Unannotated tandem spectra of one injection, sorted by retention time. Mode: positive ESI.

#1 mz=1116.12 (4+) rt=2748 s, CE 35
strong (>30%): 896.87 1050.95 1344.58 1345.47
medium (5-30%): 888.00 888.78 1025.75 1047.70 1982.93 1988.58

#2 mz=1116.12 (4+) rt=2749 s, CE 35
strong (>30%): 888.11 896.74 1050.68 1344.31 1344.98 1774.95 1987.42
medium (5-30%): 828.68 1025.74 1047.51

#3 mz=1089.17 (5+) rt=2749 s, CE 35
strong (>30%): 907.00 1045.88 1211.00 1225.86 1308.03 1360.03 1960.96 1970.79 1974.55 1983.92

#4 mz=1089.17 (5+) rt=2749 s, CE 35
strong (>30%): 907.36 909.03 1173.59 1211.45 1225.76 1307.96 1308.82 1360.07 1360.90 1978.26

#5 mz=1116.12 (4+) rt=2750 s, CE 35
strong (>30%): 896.87 1050.88 1344.32 1345.02
medium (5-30%): 828.85 879.65 888.11 1025.88 1047.57 1774.95

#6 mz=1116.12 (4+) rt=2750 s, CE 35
strong (>30%): 888.31 896.96 1050.99 1344.29 1345.09
medium (5-30%): 1025.79 1047.71 1774.89 1775.90 1995.31

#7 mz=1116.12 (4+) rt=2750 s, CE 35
strong (>30%): 888.26 896.69 1344.50
medium (5-30%): 828.77 1025.55 1047.45 1050.77 1319.29 1774.90 1937.94

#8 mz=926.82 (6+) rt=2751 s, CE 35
strong (>30%): 818.75 880.29 908.28 964.08 981.32 995.65 1118.90 1173.37 1211.00 1988.73

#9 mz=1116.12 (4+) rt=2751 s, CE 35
strong (>30%): 888.82 896.80 897.45 1051.09 1344.57 1345.53
medium (5-30%): 887.99 1025.85 1047.74 1774.81

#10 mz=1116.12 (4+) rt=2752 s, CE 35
strong (>30%): 888.19 896.88 1344.59
medium (5-30%): 828.71 1025.93 1050.92 1345.44 1774.87 1971.29 1997.10

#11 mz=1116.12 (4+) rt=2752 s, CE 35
strong (>30%): 888.21 896.92 1051.04 1344.60 1345.45 1980.21 1999.93
medium (5-30%): 828.84 1025.86 1774.94

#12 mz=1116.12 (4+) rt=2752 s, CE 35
strong (>30%): 888.19 896.68 1050.73 1344.33 1344.94
medium (5-30%): 828.74 1047.50 1319.35 1774.89 1957.12

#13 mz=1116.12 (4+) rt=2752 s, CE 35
strong (>30%): 896.86 1051.07 1344.59 1345.51 1987.07
medium (5-30%): 879.86 888.00 888.76 897.76 1774.96

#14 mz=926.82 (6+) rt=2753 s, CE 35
strong (>30%): 818.76 880.31 908.58 964.32 981.42 995.63 1118.98 1211.11 1986.02
medium (5-30%): 790.24

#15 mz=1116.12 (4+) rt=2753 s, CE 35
strong (>30%): 897.07 1344.68 1345.58
medium (5-30%): 828.88 888.09 888.79 1051.13 1774.85 1775.91 1999.90

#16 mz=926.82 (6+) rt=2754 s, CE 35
strong (>30%): 818.53 880.37 908.83 964.38 995.67 1119.01 1173.52
medium (5-30%): 790.20 882.76 1076.17

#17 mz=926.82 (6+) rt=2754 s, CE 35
strong (>30%): 818.77 880.43 908.73 964.32 981.40 995.73 1119.02 1173.31 1211.07 1983.11

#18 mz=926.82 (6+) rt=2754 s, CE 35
strong (>30%): 880.21 995.77 1949.71 1956.00 1962.03 1971.84 1986.04 1989.90
medium (5-30%): 818.67 1211.07

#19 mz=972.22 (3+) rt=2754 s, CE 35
strong (>30%): 896.80
medium (5-30%): 1344.59
weak (<5%): 890.79

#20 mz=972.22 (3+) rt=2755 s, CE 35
strong (>30%): 896.83
medium (5-30%): 1344.58
weak (<5%): 828.76 890.90

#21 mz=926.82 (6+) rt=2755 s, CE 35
strong (>30%): 790.29 818.54 880.41 908.52 964.08 964.72 981.44 995.71 1118.93 1173.34

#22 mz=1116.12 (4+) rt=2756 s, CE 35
strong (>30%): 888.28 896.97 897.67 1051.18 1344.70 1345.53
medium (5-30%): 828.83 1047.70 1775.05 1964.98

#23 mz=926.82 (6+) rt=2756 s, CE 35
strong (>30%): 1921.86 1980.45 1993.15 1994.30 1995.68 1999.18
medium (5-30%): 995.56 1917.26 1948.85 1997.53

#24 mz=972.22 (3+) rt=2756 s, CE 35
strong (>30%): 896.94
medium (5-30%): 1344.53
weak (<5%): 890.87 1345.38

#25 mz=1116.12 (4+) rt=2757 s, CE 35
strong (>30%): 888.35 896.81 897.45 1047.87 1344.66 1345.59
medium (5-30%): 879.77 1050.94 1319.74 1776.03

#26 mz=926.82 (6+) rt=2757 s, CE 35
strong (>30%): 880.27 1936.47 1948.40 1971.60 1976.35 1978.01 1986.61 1989.28 1996.50 1999.37

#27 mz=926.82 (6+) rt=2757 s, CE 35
strong (>30%): 818.62 880.43 882.81 964.27 981.38 995.77 1038.69 1119.12 1173.43 1211.10

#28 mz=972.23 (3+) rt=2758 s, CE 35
strong (>30%): 896.77
medium (5-30%): 1344.35 1345.00

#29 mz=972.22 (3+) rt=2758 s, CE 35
strong (>30%): 896.91
medium (5-30%): 1344.58
weak (<5%): 890.88 1345.40 1953.69 1994.24

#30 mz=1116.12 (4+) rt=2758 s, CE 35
strong (>30%): 888.32 897.15 1051.15 1344.69 1345.60
medium (5-30%): 828.86 1047.74 1775.88 1956.86 1972.28

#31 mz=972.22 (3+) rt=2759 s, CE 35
strong (>30%): 896.90
medium (5-30%): 1344.67
weak (<5%): 828.85 890.94

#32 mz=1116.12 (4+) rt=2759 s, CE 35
strong (>30%): 1048.56 1345.68 1346.54
medium (5-30%): 828.75 829.77 1047.87 1344.43 1973.68 1993.54 1996.83

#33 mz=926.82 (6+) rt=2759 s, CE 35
strong (>30%): 790.18 818.74 880.46 882.85 908.47 964.34 981.66 995.78 1119.01 1211.24

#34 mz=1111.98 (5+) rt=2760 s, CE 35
strong (>30%): 818.52 964.32 1020.85 1076.26 1173.14 1211.12 1308.24 1417.07 1993.00
medium (5-30%): 909.26

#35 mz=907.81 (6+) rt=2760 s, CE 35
strong (>30%): 761.83 880.34 1045.47 1119.16 1173.37 1211.14
medium (5-30%): 825.78 995.54 1038.53 1076.31

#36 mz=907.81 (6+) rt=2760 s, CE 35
strong (>30%): 761.78 880.17 929.70 1045.04 1173.16 1994.79 1996.72
medium (5-30%): 733.37 1118.99 1211.11

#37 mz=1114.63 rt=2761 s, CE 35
strong (>30%): 828.95 1047.66
medium (5-30%): 653.40
weak (<5%): 635.38 636.37 878.21

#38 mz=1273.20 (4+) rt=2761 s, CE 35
strong (>30%): 1202.12 1344.54 1400.80 1455.03
medium (5-30%): 828.68 1193.52 1202.83 1488.14 1570.65 1921.85

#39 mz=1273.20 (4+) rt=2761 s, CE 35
strong (>30%): 1202.16 1202.78 1344.31 1345.00 1401.02 1454.95 1455.69 1978.83
medium (5-30%): 1570.72 1928.68

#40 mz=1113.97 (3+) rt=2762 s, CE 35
strong (>30%): 1047.43 1344.46
medium (5-30%): 635.38 828.75 1684.90 1985.97 1989.12 1998.35
weak (<5%): 653.38 1972.38

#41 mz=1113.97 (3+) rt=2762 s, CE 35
strong (>30%): 828.73 1047.61 1344.34 1345.01
medium (5-30%): 635.40 653.39 1958.10 1964.94 1979.85 1980.78

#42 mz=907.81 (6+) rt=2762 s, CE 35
strong (>30%): 761.65 880.35 981.29 1118.94 1977.93
medium (5-30%): 825.84 963.80 995.76 1210.90 1955.77

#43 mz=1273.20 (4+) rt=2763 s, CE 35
strong (>30%): 1202.10 1202.78 1344.28 1345.02 1401.00 1454.97 1455.59 1957.95
medium (5-30%): 828.80 1488.43

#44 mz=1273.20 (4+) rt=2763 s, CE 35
strong (>30%): 828.76 1202.41 1344.58 1401.01 1455.14 1984.40
medium (5-30%): 1488.13 1655.88 1718.27 1995.66

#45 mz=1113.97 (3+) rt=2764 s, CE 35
strong (>30%): 1047.61 1344.29 1344.95
medium (5-30%): 635.43 653.42 828.77 1684.79 1985.84
weak (<5%): 636.35 1048.81

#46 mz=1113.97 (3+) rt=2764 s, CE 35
strong (>30%): 1047.41 1344.54
medium (5-30%): 635.41 653.42 828.81 1984.23 1995.39
weak (<5%): 1656.00 1685.10 1996.54

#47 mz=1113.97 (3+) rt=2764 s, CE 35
strong (>30%): 1047.77 1344.69 1345.52
medium (5-30%): 635.40 653.32 828.53 829.22 1684.83 1970.82
weak (<5%): 1685.94

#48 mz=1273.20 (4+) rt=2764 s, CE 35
strong (>30%): 828.69 896.75 1202.43 1344.32 1345.02 1400.89 1455.16 1948.02
medium (5-30%): 1193.51 1488.08

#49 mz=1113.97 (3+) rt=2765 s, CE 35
strong (>30%): 1211.75 1223.48 1266.61 1344.34 1817.26 1968.55 1969.72 1970.91 1986.38 1999.00

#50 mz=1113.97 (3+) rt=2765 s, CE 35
strong (>30%): 1047.46 1344.50
medium (5-30%): 653.39 828.68 1684.89 1991.78
weak (<5%): 635.34 1957.40 1976.26

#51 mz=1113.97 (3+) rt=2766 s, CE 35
strong (>30%): 1047.89 1344.69 1345.47
medium (5-30%): 635.38 653.36 828.86 1047.26 1684.85 1985.08 1988.38

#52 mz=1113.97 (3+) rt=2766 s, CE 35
strong (>30%): 1211.94 1344.27 1946.24 1965.32 1974.99 1982.67 1997.26
medium (5-30%): 1047.00 1962.26 1985.31

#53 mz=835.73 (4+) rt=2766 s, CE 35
strong (>30%): 1966.84 1999.69
medium (5-30%): 1947.24 1953.99 1956.09 1962.43 1965.44 1975.20 1977.42 1997.97

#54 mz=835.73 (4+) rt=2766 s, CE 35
strong (>30%): 1967.79 1983.89 1997.69
medium (5-30%): 1885.89 1925.45 1947.61 1970.91 1985.17 1988.39 1996.47

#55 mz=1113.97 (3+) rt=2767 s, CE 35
strong (>30%): 1047.78 1344.71 1345.50
medium (5-30%): 635.42 653.34 828.55 829.20 1998.35
weak (<5%): 1684.85 1685.91

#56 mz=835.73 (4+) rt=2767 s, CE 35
strong (>30%): 1906.20 1915.16 1937.43 1942.51 1965.76 1973.11 1981.34 1985.17 1986.79 1993.91

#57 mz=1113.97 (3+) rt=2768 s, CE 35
strong (>30%): 1284.13 1344.38 1917.05 1923.59 1951.36 1962.08 1981.27 1987.96 1992.71 1997.38

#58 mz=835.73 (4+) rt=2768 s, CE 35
strong (>30%): 1928.81 1951.05 1998.00
medium (5-30%): 1924.63 1927.56 1943.43 1957.95 1979.87 1982.03 1992.85

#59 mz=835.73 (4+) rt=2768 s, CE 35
strong (>30%): 896.91
medium (5-30%): 653.38 781.53 891.22 1871.74 1904.73 1963.30 1965.41 1973.31 1992.93

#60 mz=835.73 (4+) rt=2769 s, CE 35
strong (>30%): 1976.81 1998.04
medium (5-30%): 1975.40 1979.89 1983.02 1984.26 1989.53 1994.32 1995.89 1997.09

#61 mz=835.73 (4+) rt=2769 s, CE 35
strong (>30%): 1986.03
medium (5-30%): 1895.32 1899.35 1924.31 1955.40 1964.51 1994.62 1996.14 1997.90
weak (<5%): 1982.20

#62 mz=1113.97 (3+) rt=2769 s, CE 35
strong (>30%): 1047.95 1344.82 1345.57
medium (5-30%): 653.35 828.97 829.80 1930.44 1969.85 1980.76 1995.18

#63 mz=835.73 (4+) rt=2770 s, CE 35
strong (>30%): 897.08 1957.05 1976.84
medium (5-30%): 1953.97 1961.63 1963.86 1974.92 1983.26 1991.21 1994.46

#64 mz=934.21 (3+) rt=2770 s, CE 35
strong (>30%): 828.75 896.71 1025.87 1145.69 1296.18 1943.14
medium (5-30%): 1073.70 1146.76 1978.06 1984.91

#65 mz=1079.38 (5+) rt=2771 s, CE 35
strong (>30%): 1968.69 1988.16 1991.79
medium (5-30%): 1911.56 1950.26 1968.08 1976.29 1978.16 1980.15 1989.97

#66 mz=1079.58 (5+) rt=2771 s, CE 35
strong (>30%): 1970.85 1986.75 1989.60 1997.96
medium (5-30%): 1299.35 1941.24 1973.75 1978.78 1991.14 1995.10

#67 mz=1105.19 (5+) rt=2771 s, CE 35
strong (>30%): 1933.79 1936.93 1970.62 1984.72 1988.33 1994.28
medium (5-30%): 1884.39 1963.99 1974.35 1999.83

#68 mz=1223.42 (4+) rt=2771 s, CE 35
strong (>30%): 1102.60 1344.56 1400.76
medium (5-30%): 828.62 896.77 1093.89 1103.38 1455.19 1656.02 1953.59

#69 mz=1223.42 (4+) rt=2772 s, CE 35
strong (>30%): 896.82 1102.93 1344.61 1400.92 1934.57 1961.45
medium (5-30%): 828.62 1047.70 1345.47 1455.65

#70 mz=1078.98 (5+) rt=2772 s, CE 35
strong (>30%): 900.57 1966.85 1975.21
medium (5-30%): 974.88 997.51 1121.28 1299.41 1821.00 1984.08 1997.37

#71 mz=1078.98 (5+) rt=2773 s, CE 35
strong (>30%): 1904.72 1947.84 1957.65 1998.99
medium (5-30%): 1916.03 1937.27 1961.71 1973.79 1993.65 1994.63

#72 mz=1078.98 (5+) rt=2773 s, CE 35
strong (>30%): 900.48 943.36 974.91 997.60 1035.45 1121.50 1299.40 1494.53 1977.03 1980.50

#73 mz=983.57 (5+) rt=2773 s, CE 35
strong (>30%): 818.75 941.47 955.76 960.14 964.32 1043.91 1092.95 1119.15 1151.81 1171.79

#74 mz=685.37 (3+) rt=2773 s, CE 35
strong (>30%): 871.59 945.25
medium (5-30%): 313.27 469.36 581.36 630.47 793.46 872.23 1950.39 1958.17

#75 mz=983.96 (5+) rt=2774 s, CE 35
strong (>30%): 864.21 941.51 955.78 960.07 1043.81 1066.02 1119.08 1151.82 1171.65 1254.91

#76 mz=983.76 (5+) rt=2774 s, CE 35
strong (>30%): 818.51 819.22 958.49 960.21 964.23 1043.91 1092.83 1119.10 1151.84 1960.53

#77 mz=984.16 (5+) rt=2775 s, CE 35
strong (>30%): 864.33 937.57 941.64 956.00 960.17 1043.92 1119.22 1151.89 1171.78 1991.66

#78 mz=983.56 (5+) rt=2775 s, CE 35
strong (>30%): 1990.49
medium (5-30%): 964.32 1893.27 1962.03 1971.55 1976.12 1979.06 1983.98 1992.84 1998.49

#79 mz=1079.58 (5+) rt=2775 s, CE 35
strong (>30%): 1913.30 1939.53 1946.33 1953.19 1968.03 1970.15 1981.86
medium (5-30%): 1299.40 1976.93 1980.68

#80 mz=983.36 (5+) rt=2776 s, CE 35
strong (>30%): 960.31 964.08 1043.76 1151.84 1973.97 1994.60
medium (5-30%): 941.53 1904.49 1954.16 1981.87

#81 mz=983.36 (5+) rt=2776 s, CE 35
strong (>30%): 937.44 941.55 960.10 1043.79 1066.15 1119.16 1151.88 1171.63 1254.93 1984.57

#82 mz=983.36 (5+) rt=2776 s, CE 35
strong (>30%): 864.32 937.57 941.60 955.89 960.19 1011.96 1044.01 1119.26 1152.14 1171.79

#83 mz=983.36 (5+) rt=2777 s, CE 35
strong (>30%): 1904.28 1951.40 1959.25 1991.57 1993.73 1996.94
medium (5-30%): 1905.56 1914.58 1917.72 1921.52

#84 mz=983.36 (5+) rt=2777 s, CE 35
strong (>30%): 864.36 937.71 941.75 955.88 960.34 1044.11 1119.33 1152.03 1171.76 1217.63

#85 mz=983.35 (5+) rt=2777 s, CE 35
strong (>30%): 959.98 1975.78
medium (5-30%): 864.16 1011.82 1043.78 1119.08 1151.91 1981.25 1989.60 1999.49

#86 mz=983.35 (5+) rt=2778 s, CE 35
strong (>30%): 864.35 937.56 941.70 955.95 960.16 1043.95 1119.26 1152.13 1171.91 1274.15

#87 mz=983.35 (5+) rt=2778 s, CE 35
strong (>30%): 1961.52 1968.54 1997.97
medium (5-30%): 1920.32 1941.85 1978.58 1982.88 1985.67 1987.26 1988.07

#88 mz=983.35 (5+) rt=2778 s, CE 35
strong (>30%): 864.42 937.60 941.71 955.85 960.22 1043.86 1119.39 1151.94 1171.87 1999.15

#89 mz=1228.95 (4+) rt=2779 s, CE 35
strong (>30%): 1151.84 1254.93 1273.90 1339.38 1391.45 1491.80
medium (5-30%): 1171.54 1199.82 1460.85 1993.79

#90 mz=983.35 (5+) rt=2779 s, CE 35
strong (>30%): 864.40 941.64 955.92 960.35 1043.95 1119.52 1151.99 1172.03 1255.27 1985.86

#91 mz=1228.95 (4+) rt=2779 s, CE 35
strong (>30%): 1151.85 1254.93 1273.97 1339.35 1391.30 1491.72 1981.52
medium (5-30%): 1171.63 1199.88 1990.46

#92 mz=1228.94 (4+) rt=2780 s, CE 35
strong (>30%): 1152.04 1255.11 1274.14 1339.47 1391.61 1491.99
medium (5-30%): 1108.85 1171.79 1200.07 1727.35

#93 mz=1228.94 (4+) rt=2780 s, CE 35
strong (>30%): 1152.17 1200.27 1255.18 1274.20 1391.36 1492.19
medium (5-30%): 1171.84 1339.44 1392.00 1727.41

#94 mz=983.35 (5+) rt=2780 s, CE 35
strong (>30%): 937.64 941.78 956.20 960.37 1044.16 1119.45 1151.95 1152.60 1172.01 1255.42

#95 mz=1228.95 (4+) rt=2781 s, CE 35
strong (>30%): 1151.90 1171.66 1200.05 1254.87 1274.10 1339.32 1391.40 1491.97
medium (5-30%): 1108.93 1152.59

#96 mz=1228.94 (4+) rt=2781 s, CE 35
strong (>30%): 1151.89 1254.89 1273.94 1339.27 1391.41 1491.77
medium (5-30%): 1108.86 1171.57 1200.05 1460.98

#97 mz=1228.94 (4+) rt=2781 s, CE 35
strong (>30%): 1152.05 1274.23 1391.54 1491.92 1921.26
medium (5-30%): 1171.77 1199.85 1255.13 1339.37 1962.41

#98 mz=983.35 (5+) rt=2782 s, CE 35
strong (>30%): 864.59 941.75 955.94 960.37 1044.06 1119.43 1152.21 1172.07 1217.65 1274.38

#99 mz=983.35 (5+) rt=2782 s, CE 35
strong (>30%): 1861.34 1888.18 1932.93 1935.84 1942.45 1967.47 1975.96 1984.09 1991.92 1995.38

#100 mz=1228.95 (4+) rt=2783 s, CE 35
strong (>30%): 1151.57 1152.18 1255.04 1274.12 1339.45 1391.59 1491.99 1985.72
medium (5-30%): 1171.72 1200.09

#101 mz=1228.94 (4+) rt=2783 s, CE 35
strong (>30%): 1152.23 1171.84 1200.10 1255.41 1274.59 1339.59 1391.86 1492.24 1998.43 1999.44

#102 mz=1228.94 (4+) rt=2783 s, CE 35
strong (>30%): 1151.77 1491.77 1847.56 1881.43 1906.94 1914.73 1942.68 1980.14 1984.77 1992.90

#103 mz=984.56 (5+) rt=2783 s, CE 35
strong (>30%): 937.79 941.80 956.03 960.35 1044.16 1119.72 1151.90 1152.64 1172.05 1255.29

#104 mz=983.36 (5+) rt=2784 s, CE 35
strong (>30%): 1869.24 1931.13 1947.09 1966.70 1976.34
medium (5-30%): 1915.63 1932.16 1995.68 1996.28 1998.38

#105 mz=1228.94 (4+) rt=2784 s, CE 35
strong (>30%): 1151.69 1391.16 1856.15 1879.88 1962.85 1965.66 1982.88 1985.11 1994.24 1996.92

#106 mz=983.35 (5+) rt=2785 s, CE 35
strong (>30%): 1920.52 1935.10 1944.31 1983.94 1986.44
medium (5-30%): 1950.22 1955.05 1956.57 1970.60 1998.86

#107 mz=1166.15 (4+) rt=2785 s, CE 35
strong (>30%): 896.91 988.32 1344.27 1344.91 1345.56 1400.89
medium (5-30%): 828.77 979.78 1047.75 1975.06

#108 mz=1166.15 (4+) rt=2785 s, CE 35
strong (>30%): 896.81 988.26 1047.59 1344.31 1344.99 1400.96
medium (5-30%): 828.82 979.37 1975.07 1976.15

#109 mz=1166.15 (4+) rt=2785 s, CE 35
strong (>30%): 1344.51 1970.47 1979.80 1992.66
medium (5-30%): 896.69 988.15 1400.52 1994.21 1994.89 1999.13

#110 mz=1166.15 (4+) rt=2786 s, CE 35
strong (>30%): 896.81 988.23 1344.28 1344.92 1400.82
medium (5-30%): 828.71 979.77 1047.55 1975.15 1977.80

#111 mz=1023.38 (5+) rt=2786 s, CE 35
strong (>30%): 1908.14 1955.76 1986.75 1988.28 1991.59
medium (5-30%): 1954.11 1974.33 1976.84 1994.17 1997.31

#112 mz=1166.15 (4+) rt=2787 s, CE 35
strong (>30%): 896.92 988.33 1344.62 1940.04
medium (5-30%): 979.84 1047.76 1345.52 1401.20 1975.09 1986.95

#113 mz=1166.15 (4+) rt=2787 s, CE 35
strong (>30%): 897.00 988.38 1344.62 1345.57 1974.96
medium (5-30%): 1047.76 1400.78 1401.40 1959.22 1982.27

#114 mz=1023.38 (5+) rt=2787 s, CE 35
strong (>30%): 1093.89 1859.85 1944.79 1963.48 1969.32 1972.84 1982.37 1990.50 1993.36 1997.98

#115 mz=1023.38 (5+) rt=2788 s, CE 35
strong (>30%): 1933.32 1936.83 1963.75 1987.88 1994.81
medium (5-30%): 1889.17 1897.81 1949.06 1968.91 1972.16

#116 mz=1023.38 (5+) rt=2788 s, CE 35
strong (>30%): 1838.43 1921.41 1930.93 1932.61 1950.89 1956.55 1975.64 1993.06 1999.20
medium (5-30%): 1944.86

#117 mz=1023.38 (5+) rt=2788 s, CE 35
strong (>30%): 1094.12 1932.67 1943.99 1987.05 1991.28 1997.58
medium (5-30%): 1169.42 1221.90 1892.26 1996.11

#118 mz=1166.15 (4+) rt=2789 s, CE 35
strong (>30%): 896.81 988.30 1344.34 1344.98 1400.91 1975.01
medium (5-30%): 828.79 1047.55 1929.44 1976.12

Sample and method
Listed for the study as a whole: food metagenome, blank sample
Instrument: LTQ-FT (Thermo Fisher Scientific)
This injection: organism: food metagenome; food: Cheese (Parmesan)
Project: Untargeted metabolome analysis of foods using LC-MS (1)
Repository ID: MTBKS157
